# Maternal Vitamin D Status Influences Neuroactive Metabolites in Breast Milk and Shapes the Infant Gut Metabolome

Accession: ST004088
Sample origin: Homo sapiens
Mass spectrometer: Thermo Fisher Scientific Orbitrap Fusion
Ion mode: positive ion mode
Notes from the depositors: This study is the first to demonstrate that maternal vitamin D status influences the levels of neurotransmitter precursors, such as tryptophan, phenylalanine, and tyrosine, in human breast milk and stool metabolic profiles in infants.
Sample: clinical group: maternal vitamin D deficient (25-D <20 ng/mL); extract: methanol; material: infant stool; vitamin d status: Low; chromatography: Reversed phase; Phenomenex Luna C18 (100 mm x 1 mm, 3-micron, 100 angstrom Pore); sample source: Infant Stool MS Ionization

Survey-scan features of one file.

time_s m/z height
744 522.2652 8.3e4
744 549.3668 6.8e4
744 328.2328 3.0e4
745 605.2959 4.9e4
745 330.2274 3.7e4
745 414.2848 3.0e4
746 253.1508 7.9e4
746 401.2392 5.8e4
746 525.2875 3.7e4
747 490.2852 2.9e4
747 473.2588 3.0e4
748 240.1429 5.4e4
750 162.0550 5.2e4
750 604.3529 4.7e4
750 422.2283 4.5e4
750 587.3265 4.3e4
750 344.1451 2.8e4
750 395.1559 7.8e4
750 474.3268 3.1e4
750 632.3841 3.0e4
751 116.1070 5.8e4
751 371.3292 5.4e4
752 274.2012 5.7e4
752 429.2691 3.8e4
752 446.2956 3.5e4
752 254.1751 7.9e4
753 243.6296 3.2e4
753 281.1369 2.7e4
755 548.3353 6.1e4
756 524.1804 1.5e5
756 592.3894 1.7e5
757 400.2903 4.1e4
757 570.2947 7.1e4
757 425.2392 3.7e4
758 385.2192 1.0e5
758 200.1434 9.6e4
758 355.2326 5.5e4
758 364.2483 4.8e4
759 372.2590 5.2e4
759 631.3524 4.3e4
759 534.2917 8.6e4
760 215.1754 2.9e4
760 648.3789 5.4e4
761 416.3005 9.9e4
761 408.2743 7.2e4
761 473.2959 5.0e4
761 413.1665 8.6e4
761 371.3291 5.1e4
762 473.2424 5.1e4
763 147.0652 7.2e4
763 408.2127 2.9e4
764 182.0812 8.9e4
764 353.1343 3.3e4
764 188.1281 3.1e4
765 344.1009 4.4e4
765 358.2337 4.2e4
765 164.0706 3.5e4
765 374.2535 2.8e4
765 608.3842 1.5e5
765 636.4153 8.6e4
765 186.1125 3.1e4
765 402.2597 3.0e4
766 591.3578 1.3e5
768 194.1176 9.2e4
768 372.2379 3.3e4
768 234.1545 3.0e4
769 338.1935 6.1e4
770 330.2274 1.6e5
770 484.3013 7.1e4
770 363.2166 5.6e4
770 495.1605 4.7e4
771 387.2600 1.1e5
771 321.1444 6.5e4
771 251.1026 3.1e4
772 427.1820 6.0e4
772 371.3293 5.5e4
772 416.2852 5.1e4
772 444.3164 3.7e4
772 637.2857 3.4e4
772 468.3064 7.8e4
772 399.2587 4.6e4
772 384.1474 2.8e4
773 174.1125 7.5e4
774 635.3837 5.1e4
774 402.2233 4.6e4
774 289.1394 7.7e4
774 383.2426 3.7e4
775 318.1961 1.1e5
775 312.2169 3.2e4
775 492.2911 1.1e5
775 385.2192 1.0e5
775 229.1910 5.3e4
775 411.1872 3.1e4
776 400.2692 3.1e4
776 381.2269 1.1e5
778 252.1230 1.0e5
778 360.2067 9.2e4
778 446.2205 4.9e4
778 254.1586 3.7e4
779 368.7201 3.0e4
